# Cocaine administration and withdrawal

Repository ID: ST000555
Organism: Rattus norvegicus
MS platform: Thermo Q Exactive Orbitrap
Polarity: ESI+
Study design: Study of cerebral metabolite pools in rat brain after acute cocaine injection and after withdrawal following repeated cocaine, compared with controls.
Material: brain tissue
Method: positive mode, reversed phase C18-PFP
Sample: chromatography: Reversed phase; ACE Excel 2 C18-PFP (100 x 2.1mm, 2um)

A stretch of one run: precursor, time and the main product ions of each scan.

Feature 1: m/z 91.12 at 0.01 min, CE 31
m/z  Rel. Int.
59.17  1
63.16  2
73.11  100
75.22  2

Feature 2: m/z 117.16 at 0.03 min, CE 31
m/z  Rel. Int.
57.26  2
59.09  100
70.10  98
71.22  7
72.16  5
73.11  2
74.14  3
75.18  13
84.28  4
85.06  10
87.20  2
88.15  5
89.18  8
97.11  1
98.12  4
99.16  36
100.15  4

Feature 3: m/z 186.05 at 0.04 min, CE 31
m/z  Rel. Int.
77.07  6
95.11  10
104.07  10
107.11  3
110.07  35
111.12  5
120.07  15
123.21  12
125.08  4
127.12  2
129.01  2
138.19  7
139.12  20
140.11  3
141.04  4
142.37  4
142.98  18
144.17  3
149.07  5
150.18  4
151.12  8
153.14  6
157.16  17
158.18  4
167.09  73
168.25  27
169.05  62
170.01  100

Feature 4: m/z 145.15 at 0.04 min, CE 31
m/z  Rel. Int.
85.13  100
86.12  6
98.20  1
99.15  3
101.99  4
103.12  6
115.13  1
117.14  1
126.26  4
127.07  47

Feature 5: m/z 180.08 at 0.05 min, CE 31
m/z  Rel. Int.
105.09  4
109.16  1
119.25  3
120.24  1
121.14  2
123.07  4
125.16  1
132.07  5
133.15  49
134.16  58
135.13  16
136.16  1
137.15  3
138.14  4
144.46  2
145.11  1
146.93  3
148.01  3
150.02  2
151.02  13
152.05  6
153.11  2
161.08  13
162.01  31
163.08  100
164.10  1
165.17  2

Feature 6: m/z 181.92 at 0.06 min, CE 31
m/z  Rel. Int.
105.05  4
121.19  2
123.05  3
133.15  55
134.14  100
135.18  46
136.10  6
137.15  1
138.30  2
139.14  1
140.18  2
149.04  3
149.97  1
153.17  3
154.10  1
161.00  2
161.98  3
163.21  19
163.98  29
165.19  4

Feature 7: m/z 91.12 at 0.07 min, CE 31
m/z  Rel. Int.
72.08  4
73.19  100

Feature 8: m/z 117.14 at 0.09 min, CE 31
m/z  Rel. Int.
57.23  2
58.15  4
59.20  88
70.12  100
71.12  10
72.25  7
73.26  1
74.17  2
75.19  10
84.18  4
85.07  10
87.05  2
88.12  4
89.07  9
98.14  9
99.15  34
100.14  5

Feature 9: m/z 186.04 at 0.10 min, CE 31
m/z  Rel. Int.
77.09  6
95.10  10
97.21  3
99.81  3
104.16  11
109.21  2
110.11  33
111.15  5
120.11  13
123.18  10
125.19  4
126.06  2
138.23  7
139.18  24
140.16  5
141.00  4
142.90  17
144.01  3
149.14  7
150.23  2
151.17  7
153.13  4
157.21  16
158.18  4
167.07  71
168.15  24
169.13  54
170.02  100

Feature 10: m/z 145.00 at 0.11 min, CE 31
m/z  Rel. Int.
57.16  1
85.13  100
86.19  6
98.11  2
99.13  3
101.99  4
103.17  7
115.16  1
117.13  1
126.22  6
127.07  51

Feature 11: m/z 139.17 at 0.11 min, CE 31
m/z  Rel. Int.
69.18  1
81.19  4
83.13  10
93.16  5
95.14  8
97.15  2
110.15  2
111.14  3
121.09  100
122.24  3

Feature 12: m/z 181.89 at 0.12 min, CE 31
m/z  Rel. Int.
105.18  2
111.19  1
121.13  3
123.16  3
133.15  50
134.13  100
135.10  41
136.16  5
138.21  1
139.25  2
140.10  2
145.19  1
149.02  2
153.10  3
154.12  2
161.09  2
162.00  4
163.10  14
163.98  29
165.03  5

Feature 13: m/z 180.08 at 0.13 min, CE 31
m/z  Rel. Int.
105.16  4
107.21  1
119.05  1
121.14  4
123.11  3
125.24  1
131.99  5
133.13  49
134.14  55
135.18  14
136.22  2
137.08  2
138.17  4
139.21  1
145.08  4
147.02  4
148.07  2
149.10  2
150.02  1
151.06  16
152.12  6
153.06  3
161.03  16
162.00  33
163.06  100
164.99  2
180.09  1

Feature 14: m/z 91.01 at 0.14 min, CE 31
m/z  Rel. Int.
59.13  2
61.56  1
62.21  2
63.13  5
71.41  2
72.52  16
73.21  100
74.36  1
75.10  1

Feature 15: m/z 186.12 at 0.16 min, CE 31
m/z  Rel. Int.
77.07  7
95.05  10
97.14  2
104.05  10
110.14  31
111.11  6
120.08  16
123.24  14
125.07  3
126.11  3
129.18  2
138.12  4
139.19  16
140.11  5
141.08  3
142.96  21
144.19  3
146.05  2
149.15  6
150.25  2
151.15  10
153.23  3
157.09  14
158.21  6
167.08  60
168.25  26
169.08  71
170.00  100

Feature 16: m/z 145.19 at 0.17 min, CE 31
m/z  Rel. Int.
85.15  100
86.12  7
98.12  1
99.13  3
101.97  3
103.19  6
109.17  1
117.19  1
127.04  51
128.11  2

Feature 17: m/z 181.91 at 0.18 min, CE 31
m/z  Rel. Int.
95.24  1
105.13  3
121.11  2
123.12  2
125.07  1
133.10  43
134.15  100
135.18  41
136.19  6
137.13  1
138.20  2
139.10  3
140.18  2
148.90  3
153.10  3
154.10  1
162.02  3
163.26  17
164.04  27
165.11  4

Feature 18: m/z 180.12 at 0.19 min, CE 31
m/z  Rel. Int.
95.20  1
105.06  4
108.99  1
119.10  1
121.19  2
123.07  3
132.23  5
133.16  37
134.13  56
135.18  14
136.11  1
137.07  3
138.23  3
139.12  1
145.03  2
147.02  2
148.06  2
149.07  2
151.06  9
152.14  5
153.15  3
161.09  14
162.02  28
163.16  100
165.28  2

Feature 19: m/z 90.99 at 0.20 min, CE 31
m/z  Rel. Int.
59.14  2
61.38  2
62.35  2
63.31  3
72.36  14
73.17  100
75.12  3
79.34  1

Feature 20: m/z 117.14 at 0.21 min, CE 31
m/z  Rel. Int.
57.30  1
59.06  100
61.03  1
70.09  95
71.14  11
72.10  9
73.12  2
74.31  3
75.20  10
84.17  4
85.18  12
86.12  1
87.17  3
88.14  4
89.12  8
98.10  9
99.16  41
100.03  8

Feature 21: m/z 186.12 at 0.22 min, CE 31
m/z  Rel. Int.
77.09  6
95.15  6
97.05  3
100.21  2
104.17  7
110.07  31
111.17  5
120.10  12
123.19  13
125.13  4
126.10  2
138.25  6
139.14  17
140.18  4
141.10  3
142.95  17
144.12  2
146.02  2
149.24  5
150.36  3
151.06  9
153.10  4
157.08  15
158.15  4
167.07  60
168.23  35
169.05  66
170.07  100

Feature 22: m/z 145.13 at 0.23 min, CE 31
m/z  Rel. Int.
85.12  100
86.18  5
98.14  2
99.17  3
101.98  4
103.22  7
109.20  1
115.24  1
117.05  1
126.23  4
127.10  48

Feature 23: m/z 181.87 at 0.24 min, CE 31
m/z  Rel. Int.
105.17  2
121.10  1
123.09  3
125.09  1
133.09  46
134.14  100
135.12  42
136.12  6
137.17  1
138.14  2
139.04  2
140.11  2
149.00  3
149.88  1
153.09  3
154.13  1
162.08  3
163.17  19
164.00  34
165.13  3

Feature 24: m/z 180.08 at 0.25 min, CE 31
m/z  Rel. Int.
105.13  6
107.37  1
119.13  2
120.17  2
121.15  3
123.08  4
132.12  5
133.13  39
134.13  47
135.16  16
136.14  1
137.18  4
138.19  3
144.87  3
146.75  3
148.07  2
148.92  1
150.29  2
151.00  11
152.08  5
153.08  1
161.17  18
162.00  29
163.06  100
164.05  2
180.11  2

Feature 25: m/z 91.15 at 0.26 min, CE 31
m/z  Rel. Int.
63.23  1
73.13  100
75.25  1
91.07  1

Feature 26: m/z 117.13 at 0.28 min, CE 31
m/z  Rel. Int.
57.15  2
58.36  6
59.11  71
60.11  1
61.22  1
70.15  100
71.17  8
72.10  6
73.08  3
74.17  5
75.16  13
84.12  4
85.14  16
86.55  1
87.34  2
88.18  4
89.17  8
98.18  7
99.08  37
100.14  8

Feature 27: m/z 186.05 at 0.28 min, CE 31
m/z  Rel. Int.
77.13  6
95.11  10
97.12  2
100.15  2
104.10  12
109.24  2
110.11  33
111.21  5
120.01  10
123.12  11
125.03  3
126.12  2
138.15  4
139.10  23
140.15  4
141.14  2
142.92  18
145.97  2
149.20  6
150.22  3
151.17  9
153.14  4
157.06  14
158.19  3
167.07  67
168.29  31
169.07  59
169.99  100

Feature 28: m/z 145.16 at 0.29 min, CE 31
m/z  Rel. Int.
85.12  100
86.17  6
98.10  1
99.06  3
101.97  4
103.19  6
109.15  1
115.11  1
117.13  2
118.10  1
127.04  54
128.16  1

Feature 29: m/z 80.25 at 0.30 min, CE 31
m/z  Rel. Int.
80.22  100

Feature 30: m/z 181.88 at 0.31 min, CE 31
m/z  Rel. Int.
105.09  2
121.18  1
123.14  3
125.22  1
133.10  47
134.13  100
135.11  42
136.06  7
137.19  1
138.30  2
139.16  2
140.14  3
149.09  2
153.13  3
154.16  2
161.07  1
162.02  2
163.16  15
163.97  31
165.12  4

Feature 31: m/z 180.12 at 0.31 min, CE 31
m/z  Rel. Int.
105.12  2
117.16  1
118.96  1
121.23  2
123.14  2
132.21  3
133.09  40
134.12  53
135.18  16
136.17  1
137.05  3
138.13  2
145.09  2
146.95  1
148.07  2
149.07  1
150.13  1
151.05  11
152.08  5
153.18  1
161.08  11
162.02  31
163.07  100
165.14  2

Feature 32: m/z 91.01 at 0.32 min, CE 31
m/z  Rel. Int.
62.07  2
63.05  2
72.18  5
73.20  100

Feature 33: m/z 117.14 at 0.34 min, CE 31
m/z  Rel. Int.
57.24  2
58.23  6
59.12  93
61.30  1
70.09  100
71.15  8
72.16  7
73.14  2
74.16  4
75.05  11
84.14  4
85.11  9
87.12  2
88.15  5
89.12  9
97.34  1
98.32  8
99.09  44
100.12  4

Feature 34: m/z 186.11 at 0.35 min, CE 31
m/z  Rel. Int.
77.15  6
95.12  8
97.19  3
100.07  2
104.11  11
107.18  2
110.19  29
111.15  3
120.05  12
123.21  11
125.13  3
129.16  3
138.26  4
139.13  15
140.15  4
141.01  3
142.90  19
149.12  5
150.22  2
151.15  9
153.13  4
154.11  2
157.14  12
158.20  4
167.11  65
168.20  28
169.11  65
170.09  100

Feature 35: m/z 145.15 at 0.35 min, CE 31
m/z  Rel. Int.
85.12  100
86.17  6
98.15  1
99.11  3
102.06  3
103.16  6
115.22  1
117.04  1
118.17  1
126.24  4
127.09  47
128.15  1

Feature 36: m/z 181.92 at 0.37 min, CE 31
m/z  Rel. Int.
105.07  4
121.08  1
122.24  1
123.15  3
125.13  1
133.09  47
134.12  100
135.11  41
136.05  7
138.04  3
139.12  2
140.09  2
149.03  4
150.00  1
153.17  3
154.13  2
161.11  2
162.05  3
163.13  15
163.98  22
165.03  3

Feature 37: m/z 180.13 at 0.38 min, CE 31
m/z  Rel. Int.
105.07  3
107.11  1
119.10  2
120.15  1
121.20  3
123.09  4
132.17  5
133.12  56
134.12  67
135.11  18
136.19  1
137.13  2
138.16  4
145.06  3
147.07  4
148.06  3
148.93  1
150.24  2
151.04  11
152.07  7
153.15  2
161.25  16
162.05  24
163.09  100
164.38  1
165.11  1

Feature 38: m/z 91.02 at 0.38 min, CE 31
m/z  Rel. Int.
59.20  5
61.06  2
61.98  6
71.30  1
72.16  20
73.09  100

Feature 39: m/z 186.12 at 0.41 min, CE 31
m/z  Rel. Int.
77.12  6
95.15  11
97.13  3
104.13  10
110.08  39
111.17  4
120.09  12
123.18  14
125.10  4
126.18  3
127.16  3
129.08  3
138.16  5
139.14  19
140.16  6
141.15  4
142.96  18
149.12  6
150.24  2
151.06  12
153.13  5
154.00  3
157.11  15
158.14  4
167.08  75
168.32  43
169.11  77
170.11  100

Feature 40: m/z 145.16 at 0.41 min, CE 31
m/z  Rel. Int.
85.12  100
86.12  6
98.26  1
99.20  2
101.98  2
103.19  6
126.23  3
127.10  47

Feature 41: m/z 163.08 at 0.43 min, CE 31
m/z  Rel. Int.
89.17  29
101.06  7
105.09  2
107.08  100
116.16  1
117.10  8
117.99  9
119.06  4
121.18  3
127.16  2
130.03  3
131.10  7
131.97  35
133.89  21
135.08  4
135.95  1
143.99  5
145.10  15
146.06  6
147.10  2
149.18  1
150.07  2

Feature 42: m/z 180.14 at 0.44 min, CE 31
m/z  Rel. Int.
97.13  1
105.13  4
107.26  1
119.20  2
120.10  1
121.10  1
123.16  2
132.09  3
133.13  50
134.16  71
135.16  19
137.18  3
138.22  4
145.09  2
147.97  2
148.99  2
150.89  10
152.16  5
153.11  3
161.03  10
162.09  27
163.17  100
164.11  2
165.09  2
180.08  2

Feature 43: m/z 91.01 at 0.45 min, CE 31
m/z  Rel. Int.
59.14  3
62.17  3
63.06  2
69.17  2
72.10  26
73.18  100
73.98  1
91.19  2

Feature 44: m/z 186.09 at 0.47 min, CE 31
m/z  Rel. Int.
77.12  5
95.09  10
97.05  2
104.14  11
110.08  30
111.10  3
120.13  12
123.13  12
125.15  2
126.12  2
127.17  2
129.20  2
138.17  3
139.07  17
140.20  3
141.05  3
142.37  2
142.98  19
149.16  4
150.55  5
151.23  8
153.05  5
157.20  15
158.16  4
167.09  69
168.19  27
169.07  63
170.09  100

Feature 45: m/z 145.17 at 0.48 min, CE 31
m/z  Rel. Int.
85.12  100
86.21  7
98.14  1
99.21  2
102.10  2
103.14  5
127.03  46

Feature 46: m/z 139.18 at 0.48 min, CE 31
m/z  Rel. Int.
69.15  1
79.22  1
81.12  4
83.10  9
93.10  4
95.10  8
97.17  2
110.07  1
111.14  3
121.11  100
122.09  3

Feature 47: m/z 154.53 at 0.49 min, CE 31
m/z  Rel. Int.
67.12  2
81.22  4
85.17  3
93.15  25
94.19  1
95.19  17
96.05  3
97.15  6
98.03  2
99.09  6
107.07  2
108.12  13
109.14  44
110.11  18
111.11  9
112.10  6
113.11  9
117.06  2
119.22  5
122.09  2
123.14  12
125.16  1
126.23  10
127.20  10
135.96  89
137.16  100
138.14  2
145.65  9

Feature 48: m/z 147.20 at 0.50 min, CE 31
m/z  Rel. Int.
58.15  3
72.14  52
73.24  3
75.13  28
76.22  1
112.14  12
113.21  1
129.13  100
130.15  11

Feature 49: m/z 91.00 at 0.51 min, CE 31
m/z  Rel. Int.
62.33  3
63.28  5
72.23  16
73.22  100
91.05  4

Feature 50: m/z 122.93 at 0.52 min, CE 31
m/z  Rel. Int.
57.25  9
67.12  12
68.33  1
77.29  2
79.03  28
80.14  3
81.15  100
90.99  1
92.16  4
92.94  4
94.17  20
95.09  68
96.14  5
100.24  9
103.14  3
104.19  10
105.09  32
106.33  5
107.27  3
108.17  2
113.04  5
114.67  24
123.15  14

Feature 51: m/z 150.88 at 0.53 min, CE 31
m/z  Rel. Int.
89.16  1
93.14  4
95.14  1
104.02  2
105.09  2
107.05  37
108.21  1
109.16  9
117.07  2
118.02  5
119.07  2
121.11  3
122.08  7
123.19  25
126.63  2
131.95  33
133.05  100
134.21  1
150.98  1
